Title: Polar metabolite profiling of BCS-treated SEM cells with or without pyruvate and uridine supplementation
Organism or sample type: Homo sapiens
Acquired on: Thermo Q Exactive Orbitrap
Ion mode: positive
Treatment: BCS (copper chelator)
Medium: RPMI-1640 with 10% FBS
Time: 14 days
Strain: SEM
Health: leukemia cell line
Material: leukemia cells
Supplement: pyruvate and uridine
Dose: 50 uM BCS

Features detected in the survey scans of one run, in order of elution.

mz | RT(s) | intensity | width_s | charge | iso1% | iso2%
526.715 | 1118 | 1.1e5 | 9 | - | - | -
340.802 | 1118 | 8.5e4 | 26 | - | - | -
344.838 | 1118 | 6.8e4 | 12 | - | - | -
244.883 | 1118 | 6.4e4 | 11 | - | - | -
444.794 | 1118 | 6.4e4 | 14 | - | - | -
566.730 | 1118 | 6.2e4 | 11 | - | - | -
466.776 | 1118 | 6.2e4 | 12 | - | - | -
528.777 | 1118 | 5.8e4 | 9 | - | - | -
249.184 | 1118 | 5.7e4 | 96 | - | - | -
235.153 | 1118 | 5.4e4 | 98 | - | - | -
406.773 | 1118 | 5.0e4 | 8 | - | - | -
384.792 | 1118 | 4.6e4 | 12 | - | - | -
160.133 | 1118 | 4.0e4 | 90 | - | - | -
192.167 | 1118 | 3.9e4 | 90 | - | - | -
338.804 | 1120 | 3.7e5 | 15 | - | - | -
382.794 | 1120 | 1.6e5 | 15 | - | - | -
218.865 | 1120 | 1.3e5 | 19 | - | - | -
460.743 | 1120 | 9.8e4 | 12 | - | - | -
542.689 | 1120 | 7.6e4 | 14 | - | - | -
160.908 | 1120 | 7.2e4 | 14 | - | - | -
160.895 | 1120 | 7.1e4 | 11 | - | - | -
544.752 | 1120 | 7.1e4 | 25 | - | - | -
504.733 | 1120 | 6.4e4 | 11 | - | - | -
482.750 | 1120 | 6.3e4 | 26 | - | - | -
422.747 | 1120 | 5.7e4 | 26 | - | - | -
590.776 | 1120 | 5.7e4 | 8 | - | - | -
176.866 | 1120 | 5.1e4 | 14 | - | - | -
176.882 | 1120 | 4.8e4 | 12 | - | - | -
628.729 | 1120 | 4.6e4 | 11 | - | - | -
606.751 | 1120 | 4.5e4 | 28 | - | - | -
238.891 | 1120 | 3.8e4 | 30 | - | - | -
260.857 | 1121 | 1.8e5 | 15 | - | - | -
420.750 | 1121 | 1.6e5 | 26 | - | - | -
241.154 | 1121 | 5.1e4 | 90 | - | - | -
582.705 | 1121 | 5.1e4 | 25 | - | - | -
666.686 | 1121 | 4.4e4 | 11 | - | - | -
262.855 | 1121 | 4.1e4 | 15 | - | - | -
247.166 | 1121 | 4.0e4 | 92 | - | - | -
300.810 | 1123 | 2.6e5 | 20 | - | - | -
250.050 | 1123 | 1.8e5 | 32 | - | - | -
159.185 | 1123 | 1.1e5 | 102 | - | - | -
360.812 | 1123 | 9.3e4 | 20 | - | - | -
168.123 | 1123 | 8.8e4 | 102 | - | - | -
476.716 | 1123 | 7.6e4 | 22 | - | - | -
176.869 | 1123 | 7.0e4 | 14 | - | - | -
498.725 | 1123 | 6.9e4 | 22 | - | - | -
429.237 | 1123 | 6.4e4 | 26 | - | - | -
644.704 | 1123 | 6.4e4 | 14 | - | - | -
129.138 | 1123 | 5.7e4 | 56 | - | - | -
598.680 | 1123 | 5.2e4 | 19 | - | - | -
222.112 | 1123 | 4.7e4 | 96 | - | - | -
682.656 | 1123 | 4.7e4 | 23 | - | - | -
338.830 | 1123 | 4.3e4 | 17 | - | - | -
766.638 | 1123 | 3.9e4 | 25 | - | - | -
194.877 | 1123 | 3.8e4 | 19 | - | - | -
96.927 | 1124 | 5.3e5 | 17 | - | - | -
314.786 | 1124 | 4.7e5 | 17 | - | - | -
232.841 | 1124 | 2.8e5 | 17 | - | - | -
354.778 | 1124 | 2.6e5 | 20 | - | - | -
276.830 | 1124 | 2.2e5 | 17 | - | - | -
316.784 | 1124 | 1.7e5 | 17 | - | - | -
398.767 | 1124 | 1.6e5 | 20 | - | - | -
376.786 | 1124 | 1.5e5 | 16 | - | - | -
180.871 | 1124 | 1.4e5 | 17 | - | - | -
436.723 | 1124 | 1.2e5 | 20 | - | - | -
356.776 | 1124 | 9.3e4 | 22 | - | - | -
172.919 | 1124 | 9.2e4 | 20 | - | - | -
560.722 | 1124 | 8.3e4 | 20 | - | - | -
138.919 | 1124 | 8.2e4 | 25 | - | - | -
558.660 | 1124 | 8.0e4 | 22 | - | - | -
234.839 | 1124 | 7.4e4 | 17 | - | - | -
536.682 | 1124 | 6.0e4 | 17 | - | - | -
372.750 | 1124 | 5.7e4 | 16 | - | - | -
400.765 | 1124 | 5.5e4 | 20 | - | - | -
254.864 | 1124 | 5.1e4 | 22 | - | - | -
782.612 | 1124 | 4.5e4 | 19 | - | - | -
416.739 | 1124 | 4.3e4 | 16 | - | - | -
186.149 | 1124 | 3.9e4 | 92 | - | - | -
191.127 | 1126 | 7.5e4 | 98 | - | - | -
278.829 | 1126 | 7.4e4 | 16 | - | - | -
520.708 | 1126 | 6.5e4 | 25 | - | - | -
378.784 | 1126 | 5.3e4 | 16 | - | - | -
438.721 | 1126 | 4.6e4 | 19 | - | - | -
638.695 | 1126 | 4.3e4 | 14 | - | - | -
698.630 | 1126 | 4.3e4 | 16 | - | - | -
798.587 | 1126 | 4.1e4 | 14 | - | - | -
760.628 | 1126 | 3.9e4 | 19 | - | - | -
560.658 | 1126 | 3.7e4 | 17 | - | - | -
460.768 | 1127 | 8.0e4 | 22 | - | - | -
492.690 | 1127 | 5.4e4 | 17 | - | - | -
343.143 | 1127 | 4.2e4 | 27 | - | - | -
562.720 | 1127 | 3.9e4 | 19 | - | - | -
662.677 | 1127 | 3.8e4 | 16 | - | - | -
414.742 | 1129 | 1.1e5 | 17 | - | - | -
476.742 | 1129 | 6.7e4 | 17 | - | - | -
622.720 | 1129 | 6.4e4 | 19 | - | - | -
574.634 | 1129 | 5.5e4 | 16 | - | - | -
514.698 | 1129 | 4.5e4 | 12 | - | - | -
109.101 | 1129 | 3.7e4 | 89 | - | - | -
370.751 | 1131 | 1.3e5 | 17 | - | - | -
